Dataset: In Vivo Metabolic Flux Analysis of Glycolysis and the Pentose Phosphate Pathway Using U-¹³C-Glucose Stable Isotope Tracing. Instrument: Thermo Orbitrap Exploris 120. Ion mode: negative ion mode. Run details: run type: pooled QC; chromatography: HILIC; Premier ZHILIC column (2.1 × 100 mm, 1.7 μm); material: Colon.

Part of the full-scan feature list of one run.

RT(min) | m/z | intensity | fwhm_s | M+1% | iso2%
9.43 | 254.1398 | 1.4e5 | 55 | - | -
9.45 | 117.9287 | 2.6e5 | 8 | - | -
9.45 | 73.0295 | 2.2e5 | 6 | - | -
9.45 | 146.9660 | 6.3e5 | 62 | - | -
9.45 | 141.0169 | 4.4e5 | 6 | - | -
9.45 | 209.1547 | 3.7e5 | 71 | - | -
9.45 | 94.9806 | 1.8e5 | 3 | - | -
9.45 | 211.1339 | 1.6e5 | 63 | - | -
9.48 | 117.9287 | 2.5e5 | 2 | - | -
9.49 | 236.1054 | 1.4e5 | 60 | - | -
9.49 | 283.2642 | 5.3e5 | 84 | - | -
9.49 | 85.0043 | 3.9e5 | 5 | - | -
9.54 | 120.0316 | 3.6e5 | 46 | - | -
9.54 | 93.0206 | 1.8e5 | 2 | - | -
9.56 | 93.0206 | 2.1e5 | 1 | - | -
9.59 | 201.0708 | 1.5e5 | 6 | 15 | -
9.60 | 120.0315 | 4.8e5 | 22 | - | -
9.60 | 93.0206 | 2.5e5 | 2 | - | -
9.64 | 93.0206 | 2.0e5 | 3 | - | -
9.64 | 145.0267 | 1.5e5 | 10 | - | -
9.66 | 93.0206 | 1.9e5 | 2 | - | -
9.83 | 93.0206 | 2.0e5 | 6 | - | -
9.90 | 93.0206 | 1.9e5 | 2 | - | -
